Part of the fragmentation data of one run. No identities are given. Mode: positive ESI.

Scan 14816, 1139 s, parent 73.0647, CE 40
# DOMINANT
73.065
# INTERMEDIATE
55.054

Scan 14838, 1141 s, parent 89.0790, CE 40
# DOMINANT
72.044 89.079
# MINOR
61.048 71.069 83.966

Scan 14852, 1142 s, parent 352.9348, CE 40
# DOMINANT
158.961 176.971
# INTERMEDIATE
98.984

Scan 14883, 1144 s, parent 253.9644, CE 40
# DOMINANT
236.937
# INTERMEDIATE
218.927
# MINOR
176.962

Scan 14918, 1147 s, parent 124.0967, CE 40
# DOMINANT
83.060
# INTERMEDIATE
89.059 94.936 96.044 101.025 112.040

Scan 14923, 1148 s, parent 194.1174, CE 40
# DOMINANT
158.961 176.971
# INTERMEDIATE
72.081 98.984
# MINOR
123.011

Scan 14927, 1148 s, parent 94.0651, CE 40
# DOMINANT
94.065
# MINOR
53.677 59.846

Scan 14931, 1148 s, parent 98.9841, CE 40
# DOMINANT
98.984
# MINOR
68.922 71.049 79.054 81.070 82.029

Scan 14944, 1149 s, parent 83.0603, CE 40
# DOMINANT
83.060
# INTERMEDIATE
55.054

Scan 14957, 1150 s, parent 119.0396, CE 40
# DOMINANT
91.054
# INTERMEDIATE
96.024 97.007
# MINOR
60.076 78.997

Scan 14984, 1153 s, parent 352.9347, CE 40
# DOMINANT
176.971
# INTERMEDIATE
98.984 158.960

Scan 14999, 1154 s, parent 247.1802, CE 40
# DOMINANT
247.180
# INTERMEDIATE
124.087
# MINOR
231.149 232.157 240.186

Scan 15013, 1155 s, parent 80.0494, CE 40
# DOMINANT
80.049
# MINOR
53.659

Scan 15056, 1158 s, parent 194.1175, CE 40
# DOMINANT
158.961 176.971
# INTERMEDIATE
72.081 98.984 123.011
# MINOR
71.073 147.080 194.117

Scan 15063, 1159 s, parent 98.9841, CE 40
# DOMINANT
98.984
# MINOR
71.049 81.045 81.070 82.029

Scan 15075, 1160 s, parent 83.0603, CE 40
# DOMINANT
83.060
# INTERMEDIATE
55.054

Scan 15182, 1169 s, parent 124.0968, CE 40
# DOMINANT
83.060
# INTERMEDIATE
107.060
# MINOR
96.045

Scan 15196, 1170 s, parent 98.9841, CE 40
# DOMINANT
98.984
# MINOR
71.049 76.984 79.054 82.029

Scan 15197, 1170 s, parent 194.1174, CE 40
# DOMINANT
72.081 158.961 176.971
# INTERMEDIATE
71.073 98.984 123.011 147.080
# MINOR
194.117

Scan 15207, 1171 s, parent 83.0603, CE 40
# DOMINANT
83.060
# INTERMEDIATE
55.054
# MINOR
51.639 58.827 59.506 80.671

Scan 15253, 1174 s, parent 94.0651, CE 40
# DOMINANT
94.065
# MINOR
82.138

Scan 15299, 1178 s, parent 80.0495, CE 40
# DOMINANT
80.049
# MINOR
57.078 68.020

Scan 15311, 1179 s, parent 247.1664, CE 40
# DOMINANT
124.087
# INTERMEDIATE
232.188
# MINOR
186.130 232.161

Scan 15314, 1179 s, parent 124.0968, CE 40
# DOMINANT
83.060
# INTERMEDIATE
96.044 107.060

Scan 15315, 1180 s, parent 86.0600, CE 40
# DOMINANT
86.060
# MINOR
69.033

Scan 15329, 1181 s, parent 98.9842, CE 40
# DOMINANT
98.984
# MINOR
82.029

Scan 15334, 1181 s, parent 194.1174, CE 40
# DOMINANT
72.081 176.971
# INTERMEDIATE
71.073 123.011 147.080 158.960
# MINOR
59.049 98.984 194.117

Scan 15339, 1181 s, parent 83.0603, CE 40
# DOMINANT
83.060
# INTERMEDIATE
55.054
# MINOR
66.960

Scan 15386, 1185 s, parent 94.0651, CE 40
# DOMINANT
94.065
# MINOR
51.633 63.932 71.903 73.444 77.656

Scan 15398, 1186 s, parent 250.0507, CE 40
# DOMINANT
250.051
# INTERMEDIATE
101.862 160.966 162.099

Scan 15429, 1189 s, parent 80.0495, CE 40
# DOMINANT
80.049

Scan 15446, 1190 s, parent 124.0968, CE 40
# DOMINANT
83.060
# INTERMEDIATE
107.060
# MINOR
89.060 96.044

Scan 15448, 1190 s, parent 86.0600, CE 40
# DOMINANT
86.060
# MINOR
69.034

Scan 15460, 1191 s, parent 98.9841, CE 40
# DOMINANT
98.984
# MINOR
55.018 71.049 82.029

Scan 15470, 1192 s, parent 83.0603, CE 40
# DOMINANT
83.060
# INTERMEDIATE
55.054
# MINOR
66.058

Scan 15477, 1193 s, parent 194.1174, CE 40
# DOMINANT
72.081
# INTERMEDIATE
71.073 123.011 147.080 158.961 176.971
# MINOR
59.049 98.984 194.117

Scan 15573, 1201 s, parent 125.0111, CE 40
# DOMINANT
84.044
# MINOR
107.086 108.044 125.011

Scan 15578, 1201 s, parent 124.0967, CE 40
# DOMINANT
83.060
# INTERMEDIATE
107.060

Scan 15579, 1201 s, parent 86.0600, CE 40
# DOMINANT
86.060
# MINOR
69.033

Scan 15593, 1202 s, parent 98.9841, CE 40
# DOMINANT
98.984
# MINOR
71.049

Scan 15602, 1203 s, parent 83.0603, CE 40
# DOMINANT
83.060
# INTERMEDIATE
55.054

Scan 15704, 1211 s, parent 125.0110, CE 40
# DOMINANT
84.044
# MINOR
125.011

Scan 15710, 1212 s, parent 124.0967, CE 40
# DOMINANT
83.060
# INTERMEDIATE
60.073 107.060

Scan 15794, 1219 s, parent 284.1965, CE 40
# DOMINANT
57.070 102.091 109.020 210.088 232.863 278.947

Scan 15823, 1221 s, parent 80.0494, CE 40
# DOMINANT
80.049
# MINOR
53.039 61.931

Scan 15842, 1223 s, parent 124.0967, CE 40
# DOMINANT
83.060
# INTERMEDIATE
107.060

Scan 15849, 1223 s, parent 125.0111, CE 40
# DOMINANT
84.044

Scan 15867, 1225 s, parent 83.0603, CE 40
# DOMINANT
83.060
# INTERMEDIATE
55.054

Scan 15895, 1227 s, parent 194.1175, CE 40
# DOMINANT
72.081
# INTERMEDIATE
71.073 123.011 147.080
# MINOR
59.049 158.960 176.971 194.117

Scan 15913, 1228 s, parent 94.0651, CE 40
# DOMINANT
94.065
# MINOR
57.178

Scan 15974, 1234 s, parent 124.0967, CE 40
# DOMINANT
83.060
# INTERMEDIATE
60.073 107.060

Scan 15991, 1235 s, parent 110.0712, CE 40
# DOMINANT
110.071
# INTERMEDIATE
82.065

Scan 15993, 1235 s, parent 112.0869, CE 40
# DOMINANT
95.060
# INTERMEDIATE
57.045 84.080 112.086

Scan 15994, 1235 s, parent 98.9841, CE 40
# DOMINANT
98.984
# MINOR
71.049 81.070

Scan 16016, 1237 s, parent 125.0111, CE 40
# DOMINANT
84.044

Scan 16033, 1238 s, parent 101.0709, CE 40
# DOMINANT
55.054 59.060
# INTERMEDIATE
59.049 83.049 101.072

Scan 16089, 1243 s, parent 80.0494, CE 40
# DOMINANT
80.049
# MINOR
74.159

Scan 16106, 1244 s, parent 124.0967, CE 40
# DOMINANT
83.060
# INTERMEDIATE
60.071 107.060

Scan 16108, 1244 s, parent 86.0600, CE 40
# DOMINANT
86.060
# MINOR
69.033

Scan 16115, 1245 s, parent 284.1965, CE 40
# DOMINANT
53.896 73.296 75.366 109.570 111.630 260.390

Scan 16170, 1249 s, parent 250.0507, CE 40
# DOMINANT
250.050
# INTERMEDIATE
63.051 160.967 162.100 195.010

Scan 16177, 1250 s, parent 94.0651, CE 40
# DOMINANT
94.065
# MINOR
52.654 58.513 64.574 66.396

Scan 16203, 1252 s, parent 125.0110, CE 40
# DOMINANT
84.044

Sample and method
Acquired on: Thermo Q Exactive HF-X Orbitrap
Study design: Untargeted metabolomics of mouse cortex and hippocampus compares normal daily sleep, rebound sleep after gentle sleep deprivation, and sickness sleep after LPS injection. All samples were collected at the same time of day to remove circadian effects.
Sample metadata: method: data-dependent MS/MS, positive mode; run type: pooled QC; chromatography: HILIC; SeQuant ZIC- pHILIC (150 x 2.1mm,5um); material: Brain
Project: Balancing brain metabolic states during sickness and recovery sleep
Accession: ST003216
